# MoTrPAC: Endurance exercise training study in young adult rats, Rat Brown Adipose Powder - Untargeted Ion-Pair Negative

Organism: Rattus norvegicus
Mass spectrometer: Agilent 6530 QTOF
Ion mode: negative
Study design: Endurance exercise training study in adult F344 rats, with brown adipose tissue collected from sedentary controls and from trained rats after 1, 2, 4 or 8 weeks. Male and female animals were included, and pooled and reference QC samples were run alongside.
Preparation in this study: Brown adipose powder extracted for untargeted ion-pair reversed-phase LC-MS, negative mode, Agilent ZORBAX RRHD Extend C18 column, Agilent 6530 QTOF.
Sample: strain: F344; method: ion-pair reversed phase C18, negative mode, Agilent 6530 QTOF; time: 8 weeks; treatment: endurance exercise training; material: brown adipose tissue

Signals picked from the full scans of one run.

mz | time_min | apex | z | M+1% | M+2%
529.331 | 14.40 | 1.6e4 | - | - | -
503.297 | 14.43 | 1.5e4 | 1 | 25 | -
297.142 | 14.47 | 4.6e5 | 1 | 20 | 5
561.336 | 14.47 | 5.0e4 | 1 | 32 | 11
467.090 | 14.47 | 2.5e4 | 1 | 20 | 8
552.064 | 14.47 | 2.4e4 | 1 | 20 | 10
637.038 | 14.47 | 2.1e4 | 1 | 19 | 13
382.116 | 14.48 | 4.5e4 | 1 | 17 | 8
722.013 | 14.48 | 1.5e4 | 1 | 32 | -
205.152 | 14.53 | 2.9e4 | 1 | 21 | -
661.253 | 14.60 | 4.8e4 | 1 | 30 | 6
496.277 | 14.63 | 2.7e4 | - | - | -
227.195 | 14.63 | 1.4e4 | - | - | -
311.163 | 14.67 | 1.1e6 | 1 | 18 | -
575.362 | 14.67 | 1.1e5 | 1 | 34 | 11
301.157 | 14.67 | 5.3e4 | 1 | 23 | 10
361.179 | 14.67 | 4.7e4 | 1 | 31 | 10
566.086 | 14.67 | 2.7e4 | - | - | -
327.183 | 14.68 | 2.2e4 | - | - | -
396.136 | 14.70 | 9.2e4 | 1 | 18 | -
481.110 | 14.70 | 3.8e4 | 1 | 24 | 6
199.165 | 14.70 | 2.7e4 | 1 | 15 | -
645.309 | 14.70 | 2.4e4 | - | - | -
623.328 | 14.70 | 2.3e4 | 1 | 42 | 17
730.284 | 14.70 | 1.4e4 | 1 | 37 | 18
789.228 | 14.78 | 2.6e4 | - | - | -
595.290 | 14.80 | 1.1e5 | 1 | 30 | 7
568.269 | 14.80 | 2.2e4 | - | - | -
680.267 | 14.80 | 1.9e4 | 1 | 30 | -
522.302 | 14.80 | 1.8e4 | 1 | 31 | -
544.279 | 14.83 | 1.4e4 | 1 | 35 | 15
450.263 | 14.85 | 5.2e4 | 1 | 24 | -
555.305 | 14.85 | 3.1e4 | - | - | -
325.185 | 14.87 | 6.6e5 | - | - | -
326.193 | 14.87 | 2.5e5 | 1 | 19 | 3
500.279 | 14.87 | 1.3e5 | 1 | 28 | 5
589.389 | 14.87 | 6.7e4 | 1 | 33 | 11
410.162 | 14.87 | 4.5e4 | 1 | 22 | 7
386.237 | 14.87 | 3.8e4 | 1 | 21 | -
520.269 | 14.87 | 2.5e4 | 1 | 29 | -
585.256 | 14.87 | 2.0e4 | - | - | -
552.332 | 14.87 | 1.6e4 | 1 | 30 | -
653.302 | 14.87 | 1.5e4 | - | - | -
507.273 | 14.88 | 6.1e4 | 1 | 26 | -
293.179 | 14.88 | 4.5e4 | 1 | 14 | -
581.321 | 14.90 | 1.9e5 | 1 | 31 | 7
578.347 | 14.90 | 1.0e5 | 1 | 32 | 8
476.279 | 14.90 | 8.2e4 | 1 | 29 | 4
666.299 | 14.90 | 2.6e4 | 1 | 29 | -
844.517 | 14.90 | 2.3e4 | 1 | 47 | 19
495.139 | 14.93 | 1.9e4 | 1 | 24 | 9
524.279 | 14.95 | 8.0e4 | 1 | 29 | -
629.321 | 14.95 | 3.8e4 | 1 | 39 | -
626.347 | 14.95 | 2.0e4 | 1 | 41 | -
609.256 | 14.95 | 1.4e4 | 1 | 32 | -
621.305 | 14.97 | 4.8e4 | 1 | 38 | 6
548.319 | 14.97 | 4.3e4 | 1 | 28 | 8
279.233 | 14.97 | 1.9e4 | 1 | 21 | -
500.279 | 14.98 | 1.9e5 | 1 | 27 | 5
585.256 | 14.98 | 2.7e4 | 1 | 32 | -
605.322 | 15.00 | 2.1e5 | 1 | 32 | 7
602.347 | 15.00 | 1.2e5 | 1 | 37 | 8
690.299 | 15.00 | 2.4e4 | 1 | 29 | 9
571.289 | 15.02 | 2.9e5 | 1 | 26 | 6
718.417 | 15.02 | 3.8e4 | 1 | 41 | 12
656.267 | 15.02 | 2.6e4 | 1 | 26 | -
476.278 | 15.03 | 1.5e5 | 1 | 25 | 4
561.256 | 15.03 | 2.2e4 | 1 | 28 | -
948.372 | 15.03 | 1.5e4 | 1 | 45 | 20
581.322 | 15.05 | 5.2e5 | 1 | 28 | 6
578.347 | 15.05 | 3.2e5 | 1 | 32 | 7
666.299 | 15.05 | 4.9e4 | 1 | 34 | 9
1100.654 | 15.05 | 4.4e4 | 1 | 63 | 23
995.611 | 15.05 | 1.9e4 | 1 | 61 | 24
751.276 | 15.05 | 1.8e4 | 1 | 36 | 14
1185.631 | 15.05 | 1.6e4 | 1 | 57 | 25
663.324 | 15.05 | 1.6e4 | 1 | 31 | 9
509.289 | 15.07 | 3.8e4 | 1 | 31 | -
836.254 | 15.07 | 2.1e4 | 1 | 29 | 9
362.237 | 15.08 | 5.2e4 | 1 | 22 | 7
603.405 | 15.08 | 1.4e4 | 1 | 51 | -
698.287 | 15.10 | 2.6e5 | 1 | 37 | 9
695.312 | 15.10 | 2.0e5 | 1 | 37 | 9
339.200 | 15.10 | 1.4e5 | 1 | 22 | 7
597.305 | 15.10 | 1.4e5 | 1 | 29 | 7
1028.337 | 15.10 | 4.1e4 | 1 | 44 | 19
483.273 | 15.10 | 3.2e4 | 1 | 32 | 7
337.205 | 15.10 | 1.8e4 | 1 | 17 | -
607.336 | 15.10 | 1.8e4 | 1 | 32 | -
526.293 | 15.12 | 2.3e4 | 1 | 30 | -
682.283 | 15.12 | 1.8e4 | 1 | 33 | -
595.385 | 15.13 | 2.8e4 | 1 | 34 | -
452.278 | 15.13 | 2.2e4 | 1 | 23 | -
557.321 | 15.15 | 1.9e5 | 1 | 31 | -
554.346 | 15.15 | 9.2e4 | 1 | 32 | 6
642.298 | 15.15 | 3.0e4 | 1 | 27 | -
727.276 | 15.15 | 1.7e4 | 1 | 30 | 9
812.253 | 15.15 | 1.6e4 | 1 | 33 | -
522.284 | 15.17 | 2.3e4 | 1 | 33 | -
388.253 | 15.18 | 5.1e4 | 1 | 22 | 8
509.289 | 15.20 | 5.7e4 | 1 | 31 | 8
524.319 | 15.23 | 8.7e4 | 1 | 27 | -
546.301 | 15.23 | 3.0e4 | 1 | 27 | -
527.337 | 15.23 | 1.6e4 | - | - | -
478.294 | 15.25 | 8.2e4 | 1 | 29 | -
301.217 | 15.25 | 5.2e4 | 1 | 20 | 4
255.233 | 15.25 | 3.9e4 | 1 | 15 | -
607.336 | 15.25 | 2.9e4 | 1 | 32 | -
668.314 | 15.25 | 1.6e4 | 1 | 33 | -
604.362 | 15.25 | 1.6e4 | 1 | 36 | -
583.337 | 15.27 | 1.2e5 | 1 | 30 | 9
580.362 | 15.27 | 6.1e4 | 1 | 36 | -
544.328 | 15.27 | 2.9e4 | 1 | 35 | -
452.279 | 15.30 | 2.5e5 | 1 | 23 | 4
277.217 | 15.30 | 1.4e5 | 1 | 21 | 3
537.256 | 15.30 | 2.4e4 | 1 | 28 | 8
557.322 | 15.32 | 1.0e6 | 1 | 27 | 6
554.348 | 15.32 | 9.7e5 | 1 | 30 | 6
1052.654 | 15.32 | 1.8e5 | 1 | 54 | 18
947.611 | 15.32 | 5.4e4 | 1 | 49 | 17
1049.679 | 15.32 | 5.0e4 | 1 | 62 | 18
636.349 | 15.32 | 3.5e4 | 1 | 31 | 8
639.324 | 15.32 | 3.2e4 | 1 | 31 | 7
772.550 | 15.32 | 3.1e4 | 1 | 49 | 14
227.202 | 15.33 | 3.8e5 | 1 | 15 | 1
722.534 | 15.33 | 8.5e4 | 1 | 41 | 11
1137.631 | 15.33 | 3.8e4 | 1 | 56 | 21
312.178 | 15.33 | 2.5e4 | 1 | 20 | -
309.205 | 15.33 | 2.0e4 | 1 | 22 | -
455.411 | 15.33 | 1.7e4 | 1 | 31 | -
642.299 | 15.35 | 6.2e4 | 1 | 28 | 7
146.966 | 15.37 | 5.3e4 | - | - | -
550.334 | 15.37 | 3.5e4 | 1 | 28 | 7
281.249 | 15.37 | 2.6e4 | 1 | 20 | -
812.254 | 15.37 | 2.3e4 | 1 | 26 | 11
727.276 | 15.37 | 2.1e4 | 1 | 31 | -
599.320 | 15.38 | 6.5e4 | 1 | 27 | -
619.318 | 15.38 | 2.2e4 | 1 | 37 | 12
973.626 | 15.40 | 3.8e4 | 1 | 50 | 21
478.294 | 15.42 | 5.8e5 | 1 | 26 | 5
563.271 | 15.42 | 7.1e4 | 1 | 29 | 5
648.249 | 15.42 | 2.5e4 | 1 | 28 | 7
560.297 | 15.42 | 2.5e4 | 1 | 28 | 5
957.594 | 15.42 | 2.3e4 | 1 | 51 | -
982.991 | 15.43 | 3.2e5 | 1 | 21 | 4
580.362 | 15.43 | 1.6e5 | 1 | 32 | 7
980.016 | 15.43 | 1.2e5 | 1 | 23 | 4
999.641 | 15.43 | 3.1e4 | 1 | 52 | 19
1030.353 | 15.43 | 1.9e4 | 1 | 44 | 20
528.309 | 15.43 | 1.8e4 | 1 | 32 | -
733.226 | 15.43 | 1.5e4 | 1 | 28 | 10
583.337 | 15.45 | 2.5e5 | 1 | 30 | 7
668.314 | 15.45 | 3.1e4 | 1 | 29 | 8
774.566 | 15.45 | 1.6e4 | 1 | 61 | 17
253.217 | 15.47 | 4.4e5 | 1 | 18 | 2
335.220 | 15.47 | 2.9e4 | 1 | 20 | -
338.195 | 15.47 | 2.7e4 | - | - | -
753.292 | 15.47 | 1.6e4 | 1 | 32 | 8
507.442 | 15.47 | 1.5e4 | 1 | 36 | -
838.270 | 15.47 | 1.5e4 | 1 | 34 | 9
327.233 | 15.50 | 2.9e5 | 1 | 24 | 3
412.211 | 15.50 | 2.3e4 | 1 | 27 | -
409.236 | 15.50 | 1.4e4 | 1 | 28 | -
681.323 | 15.53 | 4.3e4 | 1 | 35 | 8
599.321 | 15.55 | 1.8e6 | 1 | 31 | 7
684.298 | 15.55 | 1.7e5 | 1 | 33 | 8
769.276 | 15.55 | 5.6e4 | 1 | 33 | 8
854.253 | 15.55 | 3.0e4 | 1 | 37 | 11
939.231 | 15.55 | 1.8e4 | 1 | 42 | 13
436.283 | 15.57 | 1.1e5 | 1 | 22 | 3
303.233 | 15.60 | 1.0e6 | 1 | 23 | 3
388.211 | 15.60 | 7.6e4 | 1 | 23 | 4
385.236 | 15.60 | 4.6e4 | 1 | 27 | 4
607.473 | 15.60 | 3.1e4 | 1 | 47 | 12
629.455 | 15.60 | 3.0e4 | 1 | 46 | 13
541.326 | 15.60 | 2.4e4 | 1 | 29 | 6
473.283 | 15.62 | 5.5e4 | 1 | 30 | -
623.416 | 15.62 | 1.5e4 | 1 | 42 | 11
524.300 | 15.63 | 7.4e4 | 1 | 29 | 6
609.277 | 15.63 | 1.6e4 | 1 | 29 | -
390.268 | 15.65 | 4.3e4 | 1 | 25 | -
571.337 | 15.65 | 3.2e4 | 1 | 36 | 8
568.362 | 15.65 | 1.7e4 | 1 | 29 | -
462.299 | 15.66 | 4.2e4 | 1 | 31 | 7
511.304 | 15.66 | 2.9e4 | 1 | 32 | -
279.233 | 15.68 | 3.2e6 | 1 | 19 | 2
559.473 | 15.68 | 1.7e5 | 1 | 41 | 9
364.211 | 15.68 | 1.2e5 | 1 | 20 | 3
581.455 | 15.68 | 1.1e5 | 1 | 41 | 9
361.236 | 15.68 | 1.0e5 | 1 | 24 | 4
446.214 | 15.68 | 1.6e4 | 1 | 23 | -
663.458 | 15.68 | 1.4e4 | 1 | 47 | 13
595.319 | 15.70 | 4.7e4 | 1 | 33 | 9
299.259 | 15.70 | 2.4e4 | 1 | 21 | -
656.831 | 15.73 | 1.4e4 | - | - | -
329.249 | 15.76 | 2.0e5 | 1 | 24 | 3
480.310 | 15.76 | 3.6e4 | 1 | 24 | -
621.335 | 15.78 | 2.7e4 | 1 | 37 | 11
585.353 | 15.80 | 2.4e5 | 1 | 30 | 6
582.378 | 15.80 | 1.1e5 | 1 | 31 | 6
670.330 | 15.80 | 3.9e4 | 1 | 34 | 9
840.285 | 15.80 | 2.8e4 | 1 | 34 | -
925.262 | 15.80 | 2.0e4 | 1 | 29 | 10
1010.240 | 15.80 | 1.4e4 | 1 | 34 | 15
267.233 | 15.81 | 3.8e4 | 1 | 19 | -
755.308 | 15.81 | 2.8e4 | 1 | 33 | 10
415.307 | 15.83 | 1.5e4 | 1 | 28 | -
952.402 | 15.85 | 1.5e4 | 1 | 45 | 21
59.014 | 15.86 | 1.8e4 | - | - | -
571.854 | 15.88 | 1.6e4 | - | - | -
741.808 | 15.90 | 1.5e4 | - | - | -
305.249 | 15.93 | 1.9e5 | 1 | 21 | 3
552.350 | 15.93 | 3.7e4 | 1 | 31 | -
574.332 | 15.93 | 1.6e4 | - | - | -
735.242 | 15.95 | 2.3e4 | 1 | 30 | -
283.264 | 15.95 | 1.7e4 | 1 | 23 | -
820.220 | 15.95 | 1.5e4 | 1 | 27 | -
565.287 | 15.96 | 6.6e4 | 1 | 28 | 6
650.264 | 15.96 | 2.9e4 | 1 | 27 | 8
961.626 | 15.96 | 1.6e4 | 1 | 46 | 16
480.310 | 15.98 | 5.3e5 | 1 | 26 | 5
562.313 | 15.98 | 2.5e4 | 1 | 26 | -
1088.649 | 15.98 | 1.8e4 | 1 | 55 | 16
1003.672 | 16.00 | 6.8e4 | 1 | 59 | 21
582.378 | 16.01 | 1.3e6 | 1 | 30 | 6
585.353 | 16.01 | 1.3e6 | 1 | 29 | 6
1108.716 | 16.01 | 1.8e5 | 1 | 61 | 21
1105.741 | 16.01 | 5.9e4 | 1 | 65 | 24
664.380 | 16.01 | 5.3e4 | 1 | 34 | 10
667.355 | 16.01 | 4.1e4 | 1 | 35 | 10
508.340 | 16.01 | 1.9e4 | 1 | 31 | 6
670.330 | 16.03 | 7.1e4 | 1 | 31 | 9
1193.693 | 16.03 | 3.6e4 | 1 | 57 | 23
355.264 | 16.03 | 1.4e4 | 1 | 24 | 8
778.597 | 16.06 | 3.1e5 | 1 | 44 | 12
863.575 | 16.06 | 1.8e4 | 1 | 51 | 14
255.233 | 16.08 | 4.2e6 | 1 | 15 | 2
511.474 | 16.08 | 3.4e5 | 1 | 36 | 7
337.236 | 16.08 | 1.2e5 | 1 | 21 | 3
340.211 | 16.08 | 1.1e5 | 1 | 20 | 4
533.455 | 16.08 | 1.0e5 | 1 | 35 | 8
860.600 | 16.08 | 2.7e4 | 1 | 48 | 18
755.307 | 16.10 | 3.1e4 | 1 | 29 | 8
840.285 | 16.11 | 3.8e4 | 1 | 33 | 8
146.966 | 16.13 | 5.7e4 | - | - | -
925.262 | 16.13 | 2.8e4 | 1 | 32 | 10
1010.240 | 16.15 | 1.8e4 | - | - | -
537.489 | 16.16 | 1.6e4 | 1 | 36 | 9
331.264 | 16.20 | 2.1e5 | 1 | 25 | 4
804.613 | 16.20 | 4.8e4 | 1 | 52 | 15
281.249 | 16.21 | 4.5e6 | 1 | 18 | 2
563.505 | 16.21 | 3.6e5 | 1 | 40 | 9
585.487 | 16.21 | 1.4e5 | 1 | 39 | 8
363.252 | 16.21 | 1.3e5 | 1 | 24 | 4
635.502 | 16.21 | 2.1e4 | 1 | 44 | 15
667.489 | 16.21 | 2.0e4 | 1 | 41 | 14
448.229 | 16.21 | 1.9e4 | 1 | 26 | -
366.227 | 16.23 | 1.5e5 | 1 | 20 | 3
445.255 | 16.23 | 1.4e4 | 1 | 27 | -
464.315 | 16.31 | 5.0e4 | 1 | 27 | 5
269.248 | 16.36 | 3.7e4 | 1 | 21 | -
486.876 | 16.41 | 1.7e4 | - | - | -
826.787 | 16.41 | 1.5e4 | - | - | -
623.350 | 16.41 | 1.4e4 | 1 | 31 | 14
307.264 | 16.45 | 1.7e5 | 1 | 23 | 3
470.261 | 16.46 | 2.5e4 | 1 | 38 | 13
599.368 | 16.46 | 1.9e4 | 1 | 35 | 11
571.854 | 16.48 | 1.8e4 | - | - | -
656.832 | 16.48 | 1.8e4 | 1 | 8 | 8
124.983 | 16.53 | 1.1e5 | - | - | -
269.249 | 16.55 | 6.6e4 | 1 | 22 | 2
978.595 | 16.55 | 5.4e4 | 1 | 61 | 21
915.599 | 16.55 | 2.8e4 | 1 | 62 | 19
741.809 | 16.55 | 1.7e4 | - | - | -
911.765 | 16.56 | 1.4e4 | - | - | -
295.264 | 16.66 | 3.1e4 | 1 | 23 | -
764.556 | 16.76 | 1.0e5 | 1 | 46 | -
934.511 | 16.76 | 1.8e4 | - | - | -
59.014 | 16.76 | 1.4e4 | - | - | -
614.355 | 16.85 | 5.1e4 | 1 | 39 | 10
551.359 | 16.85 | 3.4e4 | 1 | 36 | 8
283.264 | 16.86 | 4.2e4 | 1 | 22 | -
761.582 | 16.95 | 4.3e4 | 1 | 60 | -
762.540 | 16.95 | 2.8e4 | 1 | 44 | -
667.625 | 16.96 | 3.2e4 | 1 | 60 | 22
849.534 | 16.96 | 2.9e4 | 1 | 47 | -
727.646 | 16.96 | 2.2e4 | 1 | 62 | 24
731.624 | 16.98 | 4.7e4 | - | - | -
923.507 | 17.05 | 1.8e4 | 1 | 46 | 22
283.265 | 17.08 | 2.9e6 | 1 | 18 | 2
567.536 | 17.08 | 2.1e5 | 1 | 42 | 9
368.242 | 17.08 | 1.1e5 | 1 | 22 | 3
365.268 | 17.08 | 1.1e5 | 1 | 22 | 5
589.518 | 17.08 | 8.3e4 | 1 | 40 | 10
951.897 | 17.08 | 2.9e4 | 1 | 79 | 38
450.245 | 17.08 | 1.6e4 | 1 | 29 | -
671.521 | 17.08 | 1.4e4 | 1 | 41 | -
732.624 | 17.13 | 1.7e4 | 1 | 33 | -
923.507 | 17.28 | 3.9e4 | 1 | 46 | 16
297.280 | 17.43 | 2.0e4 | 1 | 25 | -
